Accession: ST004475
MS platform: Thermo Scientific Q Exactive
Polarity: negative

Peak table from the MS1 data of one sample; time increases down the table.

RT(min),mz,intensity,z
1.19,432.304,1.8e5,-
1.19,685.543,1.8e5,-
1.19,461.312,1.6e5,-
1.19,365.342,1.5e5,-
1.19,431.032,1.3e5,-
1.19,226.025,1.2e5,-
1.19,416.290,1.0e5,-
1.19,451.022,9.9e4,-
1.19,414.291,9.0e4,-
1.20,315.058,3.2e5,-
1.20,375.025,2.5e5,-
1.20,321.174,2.2e5,-
1.20,339.327,1.9e5,-
1.20,361.045,1.8e5,-
1.21,345.282,2.7e5,-
1.21,357.014,2.7e5,-
1.21,377.004,2.5e5,-
1.21,405.286,2.3e5,-
1.21,307.264,2.0e5,-
1.21,297.280,1.9e5,-
1.21,325.311,1.8e5,-
1.21,360.047,1.6e5,-
1.21,358.994,1.5e5,-
1.21,395.244,1.3e5,-
1.21,738.507,1.3e5,-
1.21,305.049,1.2e5,-
1.21,352.213,1.1e5,-
1.22,301.023,3.3e5,-
1.22,305.248,3.1e5,-
1.22,402.020,2.0e5,-
1.22,282.995,1.1e5,-
1.22,237.150,1.0e5,-
1.23,223.134,3.2e5,-
1.23,301.006,3.2e5,-
1.23,241.217,2.9e5,-
1.23,339.291,2.7e5,-
1.23,265.075,2.6e5,-
1.23,253.217,2.4e5,-
1.23,630.485,2.3e5,-
1.23,578.346,2.2e5,-
1.23,480.309,2.1e5,-
1.23,330.175,2.0e5,-
1.23,541.082,1.5e5,-
1.23,211.134,1.5e5,-
1.23,226.007,1.4e5,-
1.23,361.182,1.4e5,-
1.23,360.200,1.4e5,-
1.23,313.275,9.3e4,-
1.23,387.203,9.3e4,-
1.23,359.171,8.6e4,-
1.24,301.015,3.0e5,-
1.24,313.238,2.9e5,-
1.24,235.170,2.8e5,-
1.24,236.105,2.3e5,-
1.24,315.145,2.0e5,-
1.24,305.161,2.0e5,-
1.24,280.138,1.9e5,-
1.24,285.207,1.9e5,-
1.24,327.254,1.8e5,-
1.24,295.228,1.8e5,-
1.24,369.301,1.8e5,-
1.24,241.108,1.7e5,-
1.24,363.202,1.7e5,-
1.24,285.134,1.7e5,-
1.24,199.134,1.7e5,-
1.24,373.187,1.6e5,-
1.24,389.218,1.5e5,-
1.24,229.144,1.5e5,-
1.24,243.160,1.5e5,-
1.24,375.202,1.5e5,-
1.24,249.150,1.4e5,-
1.24,227.165,1.4e5,-
1.24,389.182,1.1e5,-
1.24,177.092,1.0e5,-
1.24,359.207,9.3e4,-
1.24,213.150,3.4e5,-
1.24,317.160,3.2e5,-
1.24,269.139,3.1e5,-
1.24,257.139,2.9e5,-
1.24,309.171,2.7e5,-
1.24,221.155,2.7e5,-
1.24,331.176,2.5e5,-
1.24,195.139,2.3e5,-
1.24,246.981,2.3e5,-
1.24,311.223,2.2e5,-
1.24,276.127,2.0e5,-
1.24,315.181,1.9e5,-
1.24,283.192,1.8e5,-
1.24,227.129,1.6e5,-
1.24,272.169,1.6e5,-
1.24,257.176,1.5e5,-
1.24,329.161,1.5e5,-
1.24,287.150,1.5e5,-
1.24,167.071,1.4e5,-
1.24,299.150,1.3e5,-
1.24,307.140,1.2e5,-
1.24,285.171,1.1e5,-
1.24,241.181,1.1e5,-
1.24,357.192,1.0e5,-
1.24,236.096,1.0e5,-
1.24,187.134,1.0e5,-
1.24,373.223,9.3e4,-
1.24,203.033,8.7e4,-
1.25,239.129,2.6e5,-
1.25,303.145,2.4e5,-
1.25,275.150,2.4e5,-
1.25,349.187,2.4e5,-
1.25,241.145,1.6e5,-
1.25,406.167,1.6e5,-
1.25,271.119,1.5e5,-
1.25,391.198,1.5e5,-
1.25,257.103,1.5e5,-
1.25,256.996,1.5e5,-
1.25,130.059,1.3e5,-
1.25,393.213,1.2e5,-
1.25,180.034,1.2e5,-
1.25,405.213,1.2e5,-
1.25,213.113,1.2e5,-
1.25,155.108,1.1e5,-
1.25,316.979,1.1e5,-
1.25,156.912,1.1e5,-
1.25,153.092,9.7e4,-
1.25,255.124,9.5e4,-
1.25,345.192,9.3e4,-
1.25,114.935,9.3e4,-
1.26,275.114,2.5e5,-
1.26,335.171,2.4e5,-
1.26,347.171,2.0e5,-
1.26,213.077,1.9e5,-
1.26,173.118,1.7e5,-
1.26,162.020,1.2e5,-
1.26,227.092,1.1e5,-
1.26,125.097,1.1e5,-
1.26,151.051,9.3e4,-
1.26,204.971,9.1e4,-
1.26,249.134,8.6e4,-
1.27,289.129,3.3e5,-
1.27,333.155,2.5e5,-
1.27,454.188,2.2e5,-
1.27,167.020,1.8e5,-
1.27,182.921,1.5e5,-
1.27,220.996,1.5e5,-
1.27,215.129,1.3e5,-
1.27,328.984,1.3e5,-
1.27,153.017,1.2e5,-
1.27,161.936,1.1e5,-
1.27,105.955,1.1e5,-
1.27,345.155,1.0e5,-
1.27,108.046,8.3e4,-
1.27,125.036,7.4e4,-
1.28,145.087,2.3e5,-
1.28,181.009,1.8e5,-
1.28,159.103,1.7e5,-
1.28,263.012,1.7e5,-
1.28,231.124,1.6e5,-
1.28,224.023,1.6e5,-
1.28,158.989,1.6e5,-
1.28,130.051,1.4e5,-
1.28,110.976,1.3e5,-
1.28,83.001,1.1e5,-
1.28,202.029,1.0e5,-
1.28,216.088,9.8e4,-
1.28,164.072,9.1e4,-
1.28,164.042,8.7e4,-
1.28,185.045,8.6e4,-
1.28,120.987,7.3e4,-
1.28,224.803,6.3e4,-
1.29,219.087,3.4e5,-
1.29,173.045,3.3e5,-
1.29,149.945,3.1e5,-
1.29,229.108,1.9e5,-
1.29,239.033,1.6e5,-
1.29,100.004,1.6e5,-
1.29,412.192,1.5e5,-
1.29,157.871,1.4e5,-
1.29,345.016,1.2e5,-
1.29,182.922,1.2e5,-
1.29,146.046,9.1e4,-
1.29,142.051,8.5e4,-
1.30,171.958,3.3e5,-
1.30,201.113,3.2e5,-
1.30,104.021,3.1e5,-
1.30,148.906,2.8e5,-
1.30,112.041,2.5e5,-
1.30,191.092,2.4e5,-
1.30,157.872,2.3e5,-
1.30,138.988,2.0e5,-
1.30,456.182,1.8e5,-
1.30,283.028,1.7e5,-
1.30,183.066,1.6e5,-
1.30,173.956,1.5e5,-
1.30,72.993,1.3e5,-
1.30,90.028,1.2e5,-
1.30,484.213,1.1e5,-
1.30,246.008,1.1e5,-
1.30,159.869,1.0e5,-
1.30,387.026,1.0e5,-
1.30,169.051,1.0e5,-
1.30,163.076,8.7e4,-
1.30,455.319,7.8e4,-
